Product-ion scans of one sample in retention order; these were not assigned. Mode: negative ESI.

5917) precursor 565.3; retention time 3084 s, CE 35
**+++ [50-100%]** 253.1; 329.3
**+ [0-15%]** 473.2; 519.1

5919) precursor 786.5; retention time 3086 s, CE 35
**+++ [50-100%]** 699.5
**+ [0-15%]** 281.3; 283.3; 415.3; 417.2; 419.3

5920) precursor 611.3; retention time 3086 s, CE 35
**+++ [50-100%]** 565.2
**++ [15-50%]** 550.4; 551.4
**+ [0-15%]** 235.1; 281.1; 353.7; 371.7; 412.8; 422.9; 423.5; 467.5; 523.5; 567.3; 575.1; 575.8; 591.3; 592.5; 593.2

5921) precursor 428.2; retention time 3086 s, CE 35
**+++ [50-100%]** 368.3

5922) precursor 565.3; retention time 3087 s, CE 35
**+++ [50-100%]** 253.2; 329.3
**+ [0-15%]** 519.3; 547.2; 548.0

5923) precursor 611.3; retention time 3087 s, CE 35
**+++ [50-100%]** 552.2; 566.3; 571.8
**++ [15-50%]** 509.7; 576.0; 594.2; 595.0
**+ [0-15%]** 280.9; 321.3; 346.1; 411.4; 421.1; 436.4; 468.2; 515.2; 524.0; 545.1; 548.3; 549.3; 557.1; 562.9; 592.4

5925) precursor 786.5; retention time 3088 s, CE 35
**+++ [50-100%]** 699.5
**+ [0-15%]** 281.3; 283.4; 415.3; 417.3; 419.3; 437.3

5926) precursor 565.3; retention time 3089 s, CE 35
**+++ [50-100%]** 253.1; 329.3
**+ [0-15%]** 547.1

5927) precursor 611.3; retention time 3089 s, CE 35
**+++ [50-100%]** 552.3; 566.2
**++ [15-50%]** 466.5; 508.8; 572.3; 576.5; 594.7
**+ [0-15%]** 291.3; 312.2; 391.3; 418.7; 422.6; 440.5; 446.9; 468.3; 506.6; 550.2; 551.2; 563.2; 567.3; 581.8; 582.6

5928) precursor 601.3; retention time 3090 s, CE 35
**+++ [50-100%]** 253.1; 565.3
**++ [15-50%]** 329.3
**+ [0-15%]** 449.3; 487.2; 501.7; 583.0

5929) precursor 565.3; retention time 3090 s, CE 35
**+++ [50-100%]** 253.2; 329.4
**++ [15-50%]** 254.1; 330.3
**+ [0-15%]** 506.1

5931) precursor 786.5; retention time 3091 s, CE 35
**+++ [50-100%]** 699.4
**+ [0-15%]** 279.3; 283.4; 417.3; 419.4

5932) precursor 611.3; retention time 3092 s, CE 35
**+++ [50-100%]** 552.4
**+ [0-15%]** 409.2; 481.4; 516.0; 516.8; 565.8; 566.5; 572.2; 594.2; 602.8

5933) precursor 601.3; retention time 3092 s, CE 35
**+++ [50-100%]** 253.1; 565.3
**++ [15-50%]** 329.3
**+ [0-15%]** 472.2; 583.0

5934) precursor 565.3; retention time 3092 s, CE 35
**+++ [50-100%]** 253.1; 329.3
**++ [15-50%]** 254.1; 330.4
**+ [0-15%]** 548.2

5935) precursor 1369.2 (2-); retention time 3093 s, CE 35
**+++ [50-100%]** 1347.1
**++ [15-50%]** 1325.3

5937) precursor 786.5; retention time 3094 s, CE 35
**+++ [50-100%]** 699.4; 700.5
**++ [15-50%]** 419.3
**+ [0-15%]** 283.3; 415.1; 417.2; 420.3; 437.3

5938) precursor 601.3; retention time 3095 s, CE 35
**+++ [50-100%]** 253.2; 565.3
**++ [15-50%]** 329.4
**+ [0-15%]** 540.9; 555.2; 556.4; 557.2; 558.4; 583.0

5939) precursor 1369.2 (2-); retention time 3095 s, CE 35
**+++ [50-100%]** 1347.2
**++ [15-50%]** 1325.2

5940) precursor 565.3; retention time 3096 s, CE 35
**+++ [50-100%]** 253.1; 329.3
**++ [15-50%]** 330.3
**+ [0-15%]** 254.1

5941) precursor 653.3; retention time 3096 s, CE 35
**+++ [50-100%]** 329.3; 491.3
**++ [15-50%]** 473.6; 635.5
**+ [0-15%]** 210.9; 221.0; 293.3; 295.2; 311.3; 352.9; 365.2; 455.4; 473.0; 517.1; 556.6; 557.3; 565.4; 575.1; 593.2; 607.4; 612.2; 617.2

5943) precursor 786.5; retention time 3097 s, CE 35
**+++ [50-100%]** 699.5; 700.4
**+ [0-15%]** 283.3; 416.2; 417.3; 418.3; 419.3; 420.3; 437.5; 438.5

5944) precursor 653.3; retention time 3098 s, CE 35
**+++ [50-100%]** 329.4
**++ [15-50%]** 473.4; 491.3; 635.4
**+ [0-15%]** 211.1; 293.4; 313.4; 335.4; 365.3; 369.4; 401.1; 533.6; 589.6; 593.3; 608.5; 617.3

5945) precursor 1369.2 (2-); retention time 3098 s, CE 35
**+++ [50-100%]** 1347.2
**++ [15-50%]** 1325.2
**+ [0-15%]** 1991.9

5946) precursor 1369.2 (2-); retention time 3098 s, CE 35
**+++ [50-100%]** 1347.5
**++ [15-50%]** 1325.6
**+ [0-15%]** 1348.2

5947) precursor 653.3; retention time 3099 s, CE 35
**+++ [50-100%]** 329.3; 330.3; 473.7; 474.4
**++ [15-50%]** 491.3; 492.3; 618.3; 636.3
**+ [0-15%]** 283.4; 293.3; 353.9; 372.6; 402.1; 437.8; 493.5; 576.5; 606.4; 608.2; 610.5; 616.5; 619.2; 635.3

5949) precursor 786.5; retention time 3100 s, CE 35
**+++ [50-100%]** 699.4; 700.5
**+ [0-15%]** 281.3; 283.4; 415.3; 416.4; 417.4; 419.4; 420.4; 437.3; 559.5

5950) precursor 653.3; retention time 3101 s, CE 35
**+++ [50-100%]** 329.3
**++ [15-50%]** 293.3; 473.4; 491.4; 635.3
**+ [0-15%]** 253.2; 311.3; 371.4; 401.3; 474.4; 593.2; 606.8

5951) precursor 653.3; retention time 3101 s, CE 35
**+++ [50-100%]** 329.3; 330.3; 474.5; 492.3; 618.2
**++ [15-50%]** 294.4; 295.2; 311.4; 402.3; 456.4; 473.4; 491.3; 594.1; 610.2; 611.6; 632.7; 635.3; 636.4
**+ [0-15%]** 276.2; 365.3; 500.3; 564.3

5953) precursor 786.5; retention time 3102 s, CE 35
**+++ [50-100%]** 700.3; 701.5
**+ [0-15%]** 281.4; 419.6; 420.4; 487.4; 751.9

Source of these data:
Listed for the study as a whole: food metagenome, blank sample
MS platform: LTQ-FT (Thermo Fisher Scientific)
Sample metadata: organism: food metagenome; food: Bread
Dataset: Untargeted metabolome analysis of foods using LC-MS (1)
